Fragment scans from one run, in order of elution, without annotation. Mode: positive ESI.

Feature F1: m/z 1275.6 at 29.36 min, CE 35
[807.6|100,579.6|89,403.6|76,421.5|58,801.8|42,1183.7|40,1194.0|37,439.5|36,919.5|34,491.4|33,615.3|28,695.7|25,409.4|23,937.1|22,1221.3|19,457.0|17,633.0|16,1094.6|14]

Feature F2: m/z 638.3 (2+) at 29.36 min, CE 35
[607.4|100,606.6|24,862.0|23,277.3|22,569.4|18,396.5|16,624.5|14,872.2|13,508.3|12,525.4|11,532.0|10,395.2|9,710.7|9,608.6|8,621.1|8,300.3|8,413.4|8,189.2|8,589.3|7,590.4|7,474.4|6,480.7|6,605.4|6,524.4|5,539.4|5,427.5|5,475.5|5,585.3|4,602.5|4]

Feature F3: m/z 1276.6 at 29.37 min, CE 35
[615.3|100,439.5|83,1094.8|53,1125.6|51,813.3|51,1229.1|43,1194.4|36,1124.8|35,633.0|34,730.4|31,1185.5|30,597.4|29,421.6|29,456.9|27,935.9|25,1193.6|25,936.5|23,463.6|17,616.3|13,1112.5|12,457.8|11,945.0|8,924.4|6]

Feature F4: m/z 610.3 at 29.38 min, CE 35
[397.3|100,448.3|95,398.4|25,449.3|24,577.4|21,195.2|16,365.2|13,436.2|13,368.2|10,236.2|8,578.3|7,366.3|5,395.4|5,450.3|4]

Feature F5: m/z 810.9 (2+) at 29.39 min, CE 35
[736.6|100,680.1|62,737.6|22,666.2|18,1164.6|17,788.2|16,1165.6|11,681.1|11,722.4|8,1221.7|8,1065.6|7,723.0|7,793.8|6,1066.6|5,1166.7|5,667.1|5,1222.7|4,994.6|4]

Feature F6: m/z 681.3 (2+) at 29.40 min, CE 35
[666.4|100,607.5|97,1009.1|93,567.0|84,522.9|82,376.2|46,558.8|44,496.5|44,418.9|43,625.6|37,663.5|37,401.1|37,662.8|37,654.3|36,567.6|34,581.4|30,649.6|29,569.8|25,470.4|25,517.3|24,539.2|23,615.3|23,1164.3|21,630.0|21,661.6|18,646.5|18,1166.1|17,537.5|17,493.3|14,547.2|13,623.6|12,405.5|9,283.4|9,550.3|9,562.2|9,208.3|9]

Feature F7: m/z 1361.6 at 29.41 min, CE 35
[736.6|100,1101.9|80,456.7|57,1182.8|40,1169.2|40,1043.3|35,443.6|32,813.0|28,1121.2|22]

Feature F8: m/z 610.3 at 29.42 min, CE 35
[397.3|100,448.3|97,577.4|24,449.3|24,398.3|23,195.1|15,365.2|12,368.1|12,436.4|10,578.3|9,236.2|8,366.2|6]

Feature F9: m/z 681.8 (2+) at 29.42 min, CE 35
[568.6|100,797.0|62,660.9|53,645.3|47,532.8|45,608.5|44,551.4|42,584.6|41,658.0|39,664.5|36,570.4|33,543.6|30,492.1|29,607.7|27,663.5|27,652.1|26,623.1|25,646.3|23,518.2|22,413.6|21,575.2|20,249.1|20,513.2|19,662.5|19,453.4|18,563.2|18,581.6|18,365.5|18,292.4|15,593.4|14,994.6|14,808.6|14,512.5|13,505.2|12,239.5|11,525.5|10]

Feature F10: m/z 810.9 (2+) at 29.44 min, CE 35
[736.7|100,680.1|57,1164.6|18,737.7|18,666.1|15,1165.6|12,681.2|11,723.2|10,1221.6|9,722.5|9,788.5|9,793.4|8,1065.6|8,728.1|6,1166.7|6,1066.6|6,1222.7|5,787.8|5,994.7|4]

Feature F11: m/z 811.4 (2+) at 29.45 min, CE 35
[736.7|100,680.1|61,737.6|23,1164.6|17,666.2|16,788.2|15,681.1|12,1165.7|11,1065.6|9,723.2|9,722.5|8,1222.6|7,1221.7|7,793.8|7,727.9|5,1166.6|5,1066.6|5,667.0|4,793.0|4,994.5|4,789.1|4]

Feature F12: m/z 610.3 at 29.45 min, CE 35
[448.3|100,397.3|92,449.3|24,398.3|22,577.3|19,195.2|18,436.2|13,365.3|12,368.3|12,236.2|10,578.3|9,396.5|8,366.3|6,450.4|4]

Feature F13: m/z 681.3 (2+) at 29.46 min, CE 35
[666.0|100,559.0|49,786.6|43,635.6|41,554.4|41,815.5|31,1222.3|30,661.2|25,625.2|25,885.7|24,518.4|21,663.3|20,569.3|19,316.0|19,597.2|18,1065.6|18,666.7|17,550.9|17,645.5|17,508.5|17,743.8|16,583.4|16,772.7|15,1003.5|14,609.5|13,545.5|13,317.9|12,790.6|12,623.3|11,509.5|11,504.5|11,637.7|11,438.3|10,599.4|10,424.5|10,628.4|8]

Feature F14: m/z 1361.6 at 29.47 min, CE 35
[1101.6|100,893.5|77,665.1|45,1064.9|44,1102.3|32,630.0|32,648.5|28,976.6|11,605.1|9]

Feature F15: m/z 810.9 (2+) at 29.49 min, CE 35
[736.4|100,680.1|88,737.1|75,1164.6|32,666.1|30,1165.6|20,788.3|19,722.6|18,681.0|14,1222.7|13,1221.8|12,738.1|12,789.2|10,793.2|9,1065.5|9,667.0|8,794.3|7,308.4|6,1066.6|6,994.5|6,723.5|5,439.3|4,995.6|4,1166.6|4]

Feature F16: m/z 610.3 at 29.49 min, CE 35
[397.3|100,448.3|91,398.3|23,577.4|22,449.3|20,195.1|16,436.2|14,365.3|11,368.2|10,236.3|8,578.3|7,366.4|5]

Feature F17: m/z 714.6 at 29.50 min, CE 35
[696.4|100,534.4|14,573.5|11,574.6|5,695.8|4]

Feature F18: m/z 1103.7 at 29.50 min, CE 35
[665.3|100,666.4|46,1043.5|38,1083.7|27,1044.6|25,647.3|21,892.4|19,485.4|18,1084.7|15,607.4|13,486.3|12,667.4|12,504.3|11,893.4|8,648.4|8,632.3|8,834.3|7,598.4|6,859.5|6,339.2|6,1045.8|6,835.5|5]

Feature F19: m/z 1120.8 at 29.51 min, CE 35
[1102.6|100,666.4|39,665.4|37,1101.4|23,1044.5|21,1084.9|17,893.3|11,1043.5|10,667.4|7,1045.5|6,892.4|4,1097.9|4]

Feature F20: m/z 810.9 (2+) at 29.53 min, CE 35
[736.4|100,737.2|85,680.1|84,788.2|26,1164.6|26,681.2|20,722.7|20,1165.6|19,665.9|16,1221.7|15,666.6|15,1065.6|12,727.8|10,723.7|8,1222.7|8,793.2|7,1066.6|7,738.1|7,1166.7|6,789.2|6,995.7|6,994.5|6,780.5|6,794.1|5,679.5|5,1223.8|4,308.3|4]

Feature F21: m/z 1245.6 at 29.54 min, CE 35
[615.4|100,457.4|95,1095.0|51,421.3|46,1160.9|35,603.6|31,439.6|25,1157.0|19,650.9|17,1230.0|15,387.4|13,1133.8|13,811.6|11,711.6|10,980.6|10,597.5|9,918.5|9,1211.2|7,439.0|6,403.4|4]

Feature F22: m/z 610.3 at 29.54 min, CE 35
[397.3|100,448.3|100,398.3|27,577.4|23,449.3|23,195.2|19,436.3|15,365.2|14,368.2|9,236.2|8,366.3|7,578.4|6,396.4|5,399.5|4,224.2|4]

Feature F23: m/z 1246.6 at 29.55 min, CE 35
[615.4|100,651.0|51,633.0|45,439.3|45,1179.2|35,937.2|30,1169.9|29,421.6|29,1157.1|29,457.5|25,597.4|22,786.5|21,579.4|20,789.3|10,616.5|10,535.5|10,473.3|9,1178.1|9,783.4|9,548.6|8,728.9|8,1113.5|8,580.1|8,469.0|7,685.2|7,936.6|7,792.7|7,1210.5|7,593.9|7,944.6|5,571.2|5,420.1|5,381.5|5,1169.1|5,398.7|4,409.2|4]

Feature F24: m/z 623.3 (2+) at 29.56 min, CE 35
[607.3|100,411.3|23,413.3|18,395.4|10,591.2|10,593.4|8,491.2|6,195.1|6,492.3|5]

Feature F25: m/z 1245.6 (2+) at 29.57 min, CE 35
[615.3|100,1178.9|46,421.5|39,439.5|28,1168.9|23,860.4|19,553.2|19,457.3|18,782.9|18,1112.5|17,1094.9|15,937.1|15,633.2|13,729.6|9,403.5|8,1068.0|8,901.5|8,747.1|7,979.6|7,449.4|6,579.5|6,1113.2|6,611.6|6,1169.6|6,787.5|6,1190.0|5,1077.6|5,559.5|4,919.1|4,1181.8|4,1180.0|4]

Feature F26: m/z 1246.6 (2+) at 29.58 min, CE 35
[615.4|100,1179.4|80,439.3|74,632.9|65,1178.7|48,937.1|48,1094.8|41,597.5|38,457.2|34,1112.7|28,1156.4|20,579.6|17,403.3|17,1095.7|17,421.6|15,938.2|15,783.1|15,634.1|15,936.4|14,729.1|13,1706.3|10,1169.3|10,693.3|10,570.8|10,598.3|10,1093.7|9,410.7|9,883.2|9,1877.1|8,1078.5|8,1265.6|8,422.5|8,1707.3|8,633.5|7,1077.7|7,764.9|7]

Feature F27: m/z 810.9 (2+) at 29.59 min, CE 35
[736.6|100,680.1|65,737.5|25,1164.6|20,788.0|19,666.2|15,723.1|14,1165.7|13,681.1|12,1065.6|11,727.9|10,1221.6|9,722.4|8,793.4|4,308.3|4]

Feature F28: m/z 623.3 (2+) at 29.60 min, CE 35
[607.4|100,411.3|48,413.0|47,381.4|12,395.2|7,448.5|6,591.3|6,195.1|5,590.3|5,472.5|4,574.3|4]

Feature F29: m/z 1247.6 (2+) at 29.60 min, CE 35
[615.3|100,633.0|66,1178.9|54,1179.7|44,1094.8|43,457.3|41,937.1|39,439.4|35,421.5|33,597.3|24,1169.8|23,1095.9|23,783.0|20,440.5|18,616.3|17,458.4|12,936.2|12,1157.5|11,651.0|9,633.9|9,919.0|9,579.5|8,1068.7|8,1156.7|7,746.9|7,1177.9|7,1077.3|7,475.0|6,1170.6|6,1113.0|6,938.7|5,553.2|5,422.4|5,729.1|5,409.3|5,950.3|5]

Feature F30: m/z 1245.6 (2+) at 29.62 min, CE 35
[1178.7|100,615.4|69,439.4|68,421.5|54,1178.1|40,1095.1|37,937.0|34,597.5|33,1170.0|28,457.5|26,1179.4|25,1077.3|21,783.5|20,633.2|18,409.4|17,1094.2|17,1157.0|16,1090.8|15,1646.2|14,693.2|13,1035.1|12,475.1|11,1169.1|11,579.3|10,391.3|10,1103.9|9,456.9|9,728.8|9,1112.0|8,1076.3|8,664.7|8,651.6|8,1069.0|8,1375.9|7,419.5|7,535.1|6]

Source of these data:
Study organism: Glycine max
Acquired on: LTQ-FT (Thermo Fisher Scientific)
This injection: tissue: green seed; organism: Glycine max; cultivar: Koitozairai
Project: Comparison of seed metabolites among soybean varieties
